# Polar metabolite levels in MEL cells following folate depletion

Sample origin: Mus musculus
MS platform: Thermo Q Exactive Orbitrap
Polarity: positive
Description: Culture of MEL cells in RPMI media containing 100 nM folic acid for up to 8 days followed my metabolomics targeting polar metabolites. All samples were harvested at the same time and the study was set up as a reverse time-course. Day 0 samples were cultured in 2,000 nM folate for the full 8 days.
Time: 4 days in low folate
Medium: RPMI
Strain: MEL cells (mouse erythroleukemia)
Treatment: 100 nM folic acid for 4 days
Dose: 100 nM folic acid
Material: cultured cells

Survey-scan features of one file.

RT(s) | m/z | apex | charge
161 | 159.082 | 1.2e5 | -
161 | 245.222 | 1.2e5 | -
161 | 214.253 | 9.6e4 | -
161 | 284.331 | 7.7e4 | -
161 | 110.024 | 7.0e4 | -
163 | 89.060 | 4.1e5 | -
163 | 133.086 | 2.5e5 | -
163 | 96.081 | 1.7e5 | -
163 | 664.460 | 1.4e5 | -
163 | 206.138 | 1.3e5 | -
163 | 758.604 | 9.8e4 | -
163 | 189.059 | 9.4e4 | -
163 | 269.179 | 7.1e4 | -
163 | 311.185 | 6.6e4 | -
163 | 306.300 | 5.7e4 | -
164 | 172.116 | 5.4e5 | -
164 | 162.058 | 2.5e5 | -
164 | 74.060 | 2.1e5 | -
164 | 312.326 | 1.4e5 | -
164 | 112.076 | 9.3e4 | -
164 | 820.618 | 9.3e4 | -
164 | 171.048 | 9.1e4 | -
164 | 204.087 | 8.6e4 | -
164 | 155.107 | 8.4e4 | -
164 | 253.128 | 7.4e4 | -
164 | 627.533 | 6.9e4 | -
164 | 274.201 | 6.0e4 | -
164 | 300.092 | 1.4e5 | 1
166 | 176.139 | 1.4e5 | -
166 | 309.086 | 1.1e5 | -
166 | 223.092 | 8.5e4 | -
166 | 904.587 | 7.3e4 | -
166 | 248.222 | 7.3e4 | -
166 | 181.108 | 7.2e4 | -
166 | 836.540 | 6.9e4 | -
166 | 359.204 | 5.8e4 | -
166 | 272.138 | 5.4e4 | -
167 | 131.081 | 4.9e5 | -
167 | 252.127 | 2.9e5 | -
167 | 308.134 | 1.7e5 | -
167 | 305.303 | 1.3e5 | -
167 | 273.096 | 9.4e4 | -
167 | 570.456 | 7.8e4 | -
167 | 762.526 | 7.3e4 | -
167 | 305.243 | 7.0e4 | -
167 | 256.227 | 7.0e4 | -
167 | 787.662 | 6.9e4 | -
167 | 439.382 | 5.8e4 | -
167 | 334.310 | 5.8e4 | -
167 | 255.086 | 5.8e4 | -
169 | 748.524 | 9.6e4 | -
169 | 260.185 | 6.0e4 | -
169 | 297.102 | 5.5e4 | -
169 | 198.185 | 5.4e4 | -
170 | 217.107 | 4.3e5 | -
170 | 299.100 | 3.4e5 | -
170 | 336.165 | 1.8e5 | 1
170 | 228.048 | 1.1e5 | -
170 | 731.605 | 6.1e4 | -
170 | 211.200 | 5.9e4 | -
170 | 284.294 | 5.8e4 | -
170 | 279.206 | 5.4e4 | -
172 | 206.066 | 4.6e5 | -
172 | 296.098 | 4.5e5 | -
172 | 253.191 | 1.6e5 | -
172 | 208.154 | 7.9e4 | -
172 | 102.055 | 6.3e4 | -
172 | 313.089 | 6.2e4 | -
172 | 257.099 | 6.0e4 | -
172 | 141.102 | 5.8e4 | -
173 | 235.117 | 2.9e5 | -
173 | 252.144 | 2.7e5 | -
173 | 244.263 | 2.5e5 | -
173 | 281.179 | 2.0e5 | 1
173 | 355.097 | 6.1e4 | -
173 | 614.482 | 6.0e4 | -
174 | 200.128 | 6.7e4 | -
176 | 157.097 | 1.5e5 | -
176 | 152.071 | 1.3e5 | -
176 | 217.155 | 8.4e4 | -
176 | 125.082 | 7.5e4 | -
176 | 160.153 | 7.1e4 | -
176 | 82.014 | 6.6e4 | -
176 | 295.165 | 6.2e4 | -
176 | 314.180 | 5.9e4 | -
177 | 286.310 | 1.2e5 | -
177 | 731.605 | 7.6e4 | -
177 | 648.461 | 6.4e4 | -
177 | 284.206 | 6.1e4 | -
179 | 123.050 | 1.2e5 | -
179 | 140.082 | 1.1e5 | -
179 | 348.326 | 1.0e5 | -
180 | 428.275 | 2.3e5 | -
180 | 275.106 | 1.7e5 | -
180 | 191.061 | 1.7e5 | -
180 | 154.097 | 1.2e5 | -
180 | 790.619 | 6.1e4 | -
180 | 336.105 | 5.4e4 | -
182 | 178.123 | 3.6e5 | -
182 | 174.055 | 1.9e5 | -
